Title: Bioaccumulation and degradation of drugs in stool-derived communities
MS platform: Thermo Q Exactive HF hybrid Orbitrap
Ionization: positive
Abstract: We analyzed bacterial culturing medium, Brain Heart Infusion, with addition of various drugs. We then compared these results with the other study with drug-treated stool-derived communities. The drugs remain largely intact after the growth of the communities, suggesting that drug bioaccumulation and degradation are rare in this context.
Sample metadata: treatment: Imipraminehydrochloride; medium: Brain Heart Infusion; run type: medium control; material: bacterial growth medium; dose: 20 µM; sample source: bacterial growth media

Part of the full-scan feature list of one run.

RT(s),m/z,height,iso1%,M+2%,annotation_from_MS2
20,214.0898,1.2e8,10,4,
20,113.9640,2.7e7,2,2,
20,114.0917,1.5e7,5,-,
20,103.9560,1.5e7,-,-,
20,121.9664,1.2e7,-,-,
20,102.1281,6.8e6,-,-,C6H16N+
20,105.9541,6.5e6,-,-,
20,123.9646,5.8e6,-,-,
20,139.9634,5.3e6,-,-,
20,144.9823,1.8e8,4,45,
20,287.8891,2.9e7,6,7,
20,159.9693,2.0e7,-,-,
20,305.8996,1.4e7,7,10,
21,182.9853,1.2e8,5,14,
21,328.9157,2.1e7,11,12,
21,132.1021,1.1e7,-,-,C6H14NO2+
21,180.9899,7.4e6,6,11,
21,163.1330,7.0e6,8,-,
21,139.9880,5.5e6,4,36,
21,138.9954,1.1e7,2,23,
22,186.9811,6.3e6,-,-,
22,110.0203,1.5e7,-,-,
22,385.2457,1.2e7,18,-,C19H37N4S2+
23,132.1021,1.1e7,-,-,C6H14NO2+
24,459.2407,6.6e6,24,-,
24,431.2093,6.9e6,21,11,
24,211.0867,5.5e6,17,-,C13H11N2O+
25,390.3216,8.9e6,24,-,
25,199.1127,8.3e6,-,-,
25,432.2384,6.4e7,27,-,
25,415.2118,2.8e7,26,-,
25,137.1074,1.7e7,-,-,C8H13N2+
25,460.2698,1.5e7,-,-,
25,362.2903,8.4e6,-,-,
25,123.0919,2.1e7,7,-,C7H11N2+
25,102.1280,8.7e6,-,-,C6H16N+
25,461.2947,5.3e6,25,-,
26,281.2013,7.7e8,21,2,imipramine; C19H24N2 [M+H]+
26,109.0763,8.3e7,6,-,C6H9N2+
26,110.0203,2.8e7,-,-,
26,121.0684,2.0e7,5,6,C5H13OS+
26,352.0956,1.3e7,16,-,
26,287.8889,1.1e7,9,11,
26,70.2995,9.0e6,-,-,
26,84.0812,8.7e6,-,-,
26,111.0920,6.6e6,-,-,
26,86.0969,6.3e6,7,-,
26,70.3007,5.8e6,-,-,
26,154.9903,5.8e6,-,-,
26,180.1020,5.4e6,11,-,
26,211.1442,9.6e7,11,-,
26,328.9156,2.0e7,10,12,
26,98.5124,1.8e7,-,-,
26,105.0372,9.8e6,-,-,
26,60.0450,7.0e6,-,-,
26,345.0535,6.7e6,20,-,
26,167.1180,5.6e6,8,-,
26,265.0973,5.4e6,19,-,
26,305.8996,5.3e6,-,-,
26,245.1286,8.0e7,15,1,
26,197.1286,3.8e7,11,-,
27,229.1007,3.0e7,10,5,C10H17N2O2S+
27,152.0707,9.8e6,7,5,C8H10NO2+
27,156.1020,8.5e6,9,-,C8H14NO2+
27,144.0479,8.0e6,8,-,
27,284.1395,5.9e6,-,-,
27,329.0255,5.3e6,-,-,
28,165.1024,1.2e7,10,-,C9H13N2O+
28,114.0916,4.8e6,8,-,
28,153.1023,1.2e7,9,-,C8H13N2O+
28,142.0864,1.1e7,7,-,
28,74.0969,9.8e6,-,-,
28,338.0799,6.5e6,17,-,
28,132.1021,1.6e7,-,-,
28,96.0448,7.1e6,5,-,
30,125.0711,4.9e6,8,-,
31,241.1548,1.1e7,11,-,C12H21N2O3+
31,93.0373,1.2e7,3,5,
31,202.1439,7.3e6,12,-,C10H20NO3+
32,139.0867,3.7e7,7,-,C7H11N2O+
32,110.0203,9.2e6,-,-,
32,309.0872,5.6e6,16,-,
32,195.1130,1.3e7,11,-,C10H15N2O2+
32,79.0217,1.1e7,-,-,
32,227.1392,9.8e6,11,-,C11H19N2O3+
32,74.0969,6.9e6,-,-,
32,86.0605,2.1e7,4,-,
32,430.2011,1.4e7,23,4,C19H32N3O6S+
32,114.0553,7.9e6,5,-,C5H8NO2+
32,181.0973,5.6e6,10,-,C9H13N2O2+
33,132.1021,1.3e7,-,-,
33,118.0865,7.4e6,-,-,
33,384.2132,5.4e6,20,-,C18H30N3O6+
33,100.0760,1.0e8,5,-,
33,361.0483,6.2e6,-,-,
33,219.9727,4.7e7,5,7,
33,178.9460,1.5e7,-,-,
33,261.1236,1.4e7,16,-,cyclo(tyrosyl-prolyl); C14H16N2O3 [M+H]+
34,80.0250,9.0e7,7,-,
35,79.0216,4.2e9,0,8,
35,144.9879,1.8e7,-,-,
36,80.0211,5.2e7,-,-,
36,63.9983,2.8e7,-,-,
36,101.0035,5.5e6,-,-,
36,79.0217,5.7e9,2,-,
36,157.0353,8.3e8,4,9,C4H13O2S2+
36,256.9600,7.3e7,5,7,
36,61.0112,2.3e7,-,-,
36,254.9647,5.3e6,-,-,
37,82.0208,9.1e6,-,-,
37,158.0347,1.3e7,-,-,
38,120.0480,1.2e7,-,-,
38,123.0555,8.0e7,8,-,Nicotinamide; C6H6N2O [M+H]+
38,79.0262,1.3e7,-,-,
39,80.0250,1.3e8,-,-,
39,79.0085,3.2e7,-,-,
39,79.2187,7.5e6,-,-,
39,78.8254,6.8e6,-,-,
40,273.9501,5.3e6,-,-,
40,79.0217,3.4e9,0,-,
40,110.0603,3.5e7,7,-,C6H8NO+
41,261.1235,2.4e7,16,-,
41,199.1078,9.0e6,-,-,
41,167.0816,5.3e6,-,-,C8H11N2O2+
41,183.1129,5.7e6,-,-,C9H15N2O2+
41,218.1388,5.7e6,-,-,C10H20NO4+
42,80.0249,4.0e7,-,-,
42,79.0344,1.2e7,-,-,
42,169.0973,6.5e6,9,-,C8H13N2O2+
42,79.0094,8.9e6,-,-,
42,126.0551,8.7e6,-,-,C6H8NO2+
43,86.0605,3.0e7,4,-,
43,155.0816,6.2e6,-,-,
43,146.0813,2.0e7,5,-,
44,193.1700,7.8e6,-,-,C12H21N2+
45,80.0250,1.6e7,-,-,
46,132.1021,1.1e7,-,-,
46,144.9822,7.3e6,6,-,
46,179.1543,1.5e7,11,-,
46,102.1281,1.1e7,-,-,C6H16N+
46,314.2075,1.0e7,16,-,
46,141.9587,8.4e6,-,-,
46,140.0707,8.2e6,9,-,C7H10NO2+
46,98.0604,6.4e6,-,-,
46,182.1289,5.9e6,11,-,
47,182.9853,2.7e7,-,-,
48,86.0968,9.2e6,-,-,C5H12N+
48,74.0969,6.6e6,-,-,
48,281.2012,1.5e9,21,2,imipramine; C19H24N2 [M+H]+
48,70.2995,1.9e7,-,-,
48,70.3007,1.1e7,-,-,
48,213.1387,8.0e6,14,-,C14H17N2+
49,165.1387,2.6e7,10,-,C10H17N2+
49,191.1543,9.9e6,14,-,C12H19N2+
49,293.1133,7.9e6,-,-,
50,124.0871,6.5e6,-,-,C6H10N3+
50,79.0217,1.5e8,-,-,
51,132.1022,1.1e7,-,-,
51,199.1231,1.0e7,-,-,C13H15N2+
51,157.0973,6.7e6,9,-,C7H13N2O2+
51,250.1164,6.4e6,11,-,
52,185.0922,7.5e6,9,-,
52,298.0970,8.8e7,11,4,5'-methylthioadenosine; C11H15N5O3S [M+H]+
53,228.1344,6.6e7,10,1,C10H18N3O3+
53,151.1231,3.4e7,10,-,C9H15N2+
53,211.1079,1.3e7,10,-,C10H15N2O3+
53,213.1235,6.0e6,-,-,C10H17N2O3+
54,88.1125,5.1e6,-,-,
55,243.1342,9.0e6,-,-,C11H19N2O4+
55,124.0871,6.8e6,-,-,C6H10N3+
56,185.1074,1.1e7,13,-,C12H13N2+
56,186.0762,6.9e6,8,-,C8H12NO4+
56,262.1188,6.0e6,17,-,C13H16N3O3+
56,61.0402,5.4e6,-,-,
57,220.1180,6.3e7,10,1,pantothenic acid; C9H17NO5 [M+H]+
58,183.0917,6.4e6,-,-,
58,242.1500,6.9e7,-,-,
58,225.1234,1.3e7,-,-,C11H17N2O3+
60,264.1320,1.2e7,12,-,
60,175.1078,1.2e7,8,-,
60,86.0968,6.4e6,-,-,C5H12N+
60,243.1537,6.0e6,-,-,
60,199.1078,3.6e7,-,-,C9H15N2O3+
60,411.2604,2.3e7,21,3,C20H35N4O5+
60,132.1021,2.1e7,6,-,C6H14NO2+
61,185.0921,1.2e7,9,-,
61,330.2025,1.2e7,-,-,C15H28N3O5+
61,276.1344,7.2e6,18,-,C14H18N3O3+
62,124.0871,7.3e6,-,-,C6H10N3+
62,124.0395,3.8e7,6,-,C6H6NO2+
62,427.2553,8.6e6,24,3,C20H35N4O6+
62,88.1125,5.2e6,-,-,
63,214.1186,1.3e7,9,-,C9H16N3O3+
63,102.1281,1.1e7,-,-,C6H16N+
63,74.0969,5.9e6,-,-,
64,140.0819,8.9e6,7,-,C6H10N3O+
65,227.1027,3.8e7,-,-,
65,246.0909,5.3e6,-,-,C9H16N3O3S+
65,79.0217,4.5e7,-,-,
65,209.0922,8.3e6,11,-,C10H13N2O3+
65,150.0775,6.7e6,-,-,
66,297.1963,6.4e6,23,-,
66,195.1493,4.9e6,13,-,C11H19N2O+
68,74.0969,5.3e6,-,-,
68,170.0813,2.0e7,8,2,pyridoxine; C8H11NO3 [M+H]+
68,178.1340,1.0e7,10,-,C10H16N3+
68,171.0765,6.3e6,7,-,
68,88.1125,5.8e6,-,-,
68,184.1082,1.0e7,9,-,C8H14N3O2+
69,226.1188,1.7e7,12,-,C10H16N3O3+
69,124.0872,8.0e6,-,-,C6H10N3+
70,212.1031,5.7e7,10,-,C9H14N3O3+
70,195.0766,2.2e7,9,-,C9H11N2O3+
70,137.1075,3.2e7,-,-,C8H13N2+
70,79.0217,4.2e7,-,-,
71,245.0956,5.6e7,11,5,C10H17N2O3S+
71,181.0972,8.2e6,9,-,C9H13N2O2+
71,290.1534,5.8e6,13,-,C12H24N3O3S+
72,137.1074,3.7e7,9,-,C8H13N2+
73,149.1074,9.0e6,10,-,C9H13N2+
73,88.1125,6.9e6,-,-,
73,111.0920,4.8e6,6,-,C6H11N2+
74,228.1344,8.4e6,-,-,C10H18N3O3+
75,276.1344,4.2e7,15,1,C14H18N3O3+
75,259.1078,5.3e6,12,-,
76,86.0605,1.0e7,4,-,C4H8NO+
76,147.0765,9.0e6,6,-,
76,124.0871,1.0e7,-,-,
77,79.0217,3.6e7,-,-,
77,206.1024,1.5e7,9,-,C8H16NO5+
77,118.0865,5.7e6,-,-,
78,198.1854,9.2e6,-,-,C12H24NO+
78,183.1129,7.8e6,10,-,
78,342.2026,4.9e6,16,-,C16H28N3O5+
81,123.0919,2.8e7,7,-,C7H11N2+
81,118.0865,7.6e6,-,-,
81,167.1180,5.4e6,-,-,C9H15N2O+
82,427.2554,6.1e6,25,5,C20H35N4O6+
83,227.1027,2.4e7,10,-,
84,135.0918,8.0e6,-,-,
84,234.0851,5.2e6,11,-,
85,196.1697,2.1e7,-,-,C12H22NO+
85,124.0871,1.1e7,-,-,C6H10N3+
85,74.0969,5.2e6,-,-,
86,158.0813,2.8e7,8,1,C7H12NO3+
86,88.1125,7.7e6,-,-,C5H14N+
87,212.1031,6.6e7,10,1,C9H14N3O3+
87,79.0217,2.6e7,-,-,
87,195.0766,4.9e6,10,-,C9H11N2O3+
87,123.0919,7.2e6,-,-,C7H11N2+
89,124.0871,1.1e7,-,-,C6H10N3+
90,88.1125,9.5e6,-,-,C5H14N+
91,184.0639,3.3e7,-,-,C5H14NO4S+
93,245.0956,3.2e7,10,5,C10H17N2O3S+
93,226.1188,1.3e7,10,-,C10H16N3O3+
93,124.0871,1.2e7,7,-,C6H10N3+
94,88.1125,1.3e7,-,-,C5H14N+
94,105.0702,1.4e7,-,-,
95,109.0763,1.8e7,7,-,C6H9N2+
95,132.1021,1.0e7,-,-,
96,328.1869,8.9e6,17,-,C15H26N3O5+
97,243.1341,5.4e7,11,1,
97,485.2611,8.8e6,24,4,
98,132.1021,1.0e7,-,-,
98,378.1887,9.4e6,17,-,
98,136.0619,3.9e8,0,-,C5H6N5+
98,137.0652,2.2e7,2,-,
98,153.1024,7.0e6,-,-,C8H13N2O+
98,105.0702,3.1e7,8,-,C8H9+
98,122.0967,2.2e7,9,-,C8H12N+
98,194.1653,7.3e6,13,-,C11H20N3+
98,137.0590,7.0e6,6,-,
100,124.0871,6.6e6,-,-,
100,186.0874,5.4e6,8,7,C7H12N3O3+
100,272.1004,1.3e7,11,-,
100,219.0800,1.6e7,7,4,C8H15N2O3S+
100,159.0278,5.0e6,5,-,
101,102.1281,1.5e7,-,-,C6H16N+
101,74.0969,6.3e6,-,-,
101,137.0459,2.0e8,5,-,
102,206.1024,1.2e7,9,2,C8H16NO5+
102,404.1428,3.6e7,16,2,
102,164.0820,3.3e7,9,-,C8H10N3O+
103,268.1041,5.9e8,11,1,
103,124.0871,1.1e7,6,-,C6H10N3+
103,250.1048,1.1e7,11,-,
103,200.1031,1.1e7,9,-,C8H14N3O3+
103,183.0765,7.3e6,8,-,
103,67.0253,6.7e6,-,-,
103,269.1013,5.3e6,-,-,
104,60.0450,4.9e6,-,-,
104,381.1631,4.9e6,18,-,
104,223.1441,5.9e6,9,-,C12H19N2O2+
104,214.0897,5.1e7,-,-,
104,83.0608,5.1e6,-,-,
105,115.0698,5.9e7,2,-,
105,95.0608,1.5e7,7,-,C5H7N2+
105,115.0635,1.4e7,6,-,
105,114.0664,1.3e9,0,-,C4H8N3O+
105,227.1252,3.1e8,9,-,C8H15N6O2+
105,88.1125,8.0e6,-,-,
105,117.0853,7.3e6,-,-,
105,228.1222,6.3e6,-,-,
106,129.1024,1.4e7,-,-,C6H13N2O+
106,86.0968,9.8e6,7,-,
106,172.1194,7.0e6,-,-,C6H14N5O+
106,99.0920,6.1e6,-,-,C5H11N2+
106,102.1281,1.7e7,6,22,C6H16N+
106,215.0932,5.1e6,-,-,
106,79.0217,1.4e7,-,-,
107,84.0812,9.7e6,6,-,C5H10N+
107,104.0869,8.9e6,-,-,
108,104.1029,1.9e7,4,30,
108,113.1638,1.5e7,7,-,
108,104.0895,7.1e6,14,-,
108,104.1137,6.5e6,10,89,
108,167.0928,8.9e6,11,-,C7H11N4O+
109,105.1044,1.0e7,-,-,
109,104.1072,2.4e9,6,-,C5H14NO [M]+
109,167.1180,5.5e6,10,-,
111,139.0867,4.9e6,-,-,C7H11N2O+
111,409.2448,5.5e6,20,-,C20H33N4O5+
111,79.0217,1.3e7,3,-,
112,140.0819,7.9e6,7,-,
112,194.1653,1.8e7,13,-,C11H20N3+
112,88.1125,9.7e6,-,-,
112,211.1191,7.0e6,12,-,C9H15N4O2+
114,166.0725,1.5e7,7,-,
114,277.1185,1.1e7,16,-,
114,358.2702,1.0e7,20,2,
114,314.1712,7.7e6,16,-,C14H24N3O5+
114,602.2646,6.5e6,33,9,C29H40N5O7S+
114,340.1869,6.1e6,18,-,
114,88.0761,5.2e6,6,-,
114,154.0724,1.5e7,5,-,C5H7N5O [M+H]+
114,124.0871,1.3e7,7,-,C6H10N3+
114,292.1293,1.2e7,15,2,C14H18N3O4+
114,132.1020,1.0e7,-,-,
114,156.1132,7.0e6,7,-,C7H14N3O+
115,229.1183,8.1e7,10,1,C10H17N2O4+
115,457.2296,1.6e7,23,4,C20H33N4O8+
115,273.1598,5.2e6,16,-,C16H21N2O2+
115,279.1704,2.0e7,16,-,
115,174.1125,8.2e6,7,-,C8H16NO3+
116,85.1326,3.8e7,3,-,
116,316.1293,1.9e7,-,-,
116,121.0650,8.8e6,8,-,C8H9O+
118,376.2233,1.2e7,21,3,
118,255.1704,1.6e7,16,-,C13H23N2O3+
118,183.1129,1.3e7,8,-,
118,209.1286,1.1e7,11,-,C11H17N2O2+
118,126.0664,5.7e6,-,-,
119,74.0718,4.0e7,2,-,
119,70.0656,2.1e7,-,-,
119,194.1653,1.5e7,11,-,C11H20N3+
119,112.0872,1.4e7,9,-,
119,344.2545,1.2e7,17,-,
119,130.0976,2.6e8,0,-,C5H12N3O+
119,131.1009,1.5e7,-,-,
120,251.1503,2.6e8,12,1,
120,112.0872,3.0e7,4,-,
120,211.1442,8.7e6,12,-,
120,289.1547,7.8e6,16,-,C16H21N2O3+
120,496.2768,4.1e7,26,4,C23H38N5O7+
120,127.1231,1.7e7,7,-,C7H15N2+
120,79.0217,1.1e7,-,-,
120,84.0812,6.8e6,6,-,C5H10N+
120,746.4197,5.2e6,31,10,
121,112.0508,4.9e7,4,-,
121,308.1717,2.0e7,13,-,
121,356.2293,6.1e6,19,-,
122,245.1860,1.8e8,13,1,C12H25N2O3+
122,473.2763,3.4e7,27,4,C25H37N4O5+
122,74.0605,2.8e7,3,-,
122,342.2390,1.2e7,18,-,diprotin A; C17H31N3O4 [M+H]+
122,317.1344,8.5e6,15,-,C13H21N2O7+
122,180.1496,7.8e6,12,-,C10H18N3+
122,197.1285,5.4e6,9,-,C10H17N2O2+
122,86.0968,5.0e6,8,-,C5H12N+
123,265.1549,7.4e6,16,-,
123,318.2178,5.8e6,16,-,
124,285.1348,2.3e7,15,-,
124,889.4824,1.1e7,55,-,
124,237.1348,8.3e6,-,-,C11H17N4O2+
125,261.0906,1.5e7,11,5,C10H17N2O4S+
125,308.1719,1.4e7,13,-,
125,242.1137,8.0e6,11,-,C10H16N3O4+
125,636.3396,5.0e6,40,9,C34H46N5O7+
125,279.1705,2.4e7,17,1,
125,269.1069,1.5e7,11,4,C11H17N4O2S+
125,330.2390,7.8e6,15,2,
126,318.1815,6.0e6,16,-,
126,427.2918,2.2e7,22,4,C21H39N4O5+
126,505.3025,9.6e6,30,6,
126,137.0459,9.5e6,4,-,
126,263.1425,6.5e6,11,-,C11H23N2O3S+
127,661.4036,6.0e6,34,-,C32H53N8O7+
127,241.1548,5.2e6,13,-,C12H21N2O3+
127,235.1189,1.4e9,12,1,
127,160.1333,1.8e7,10,-,C8H18NO2+
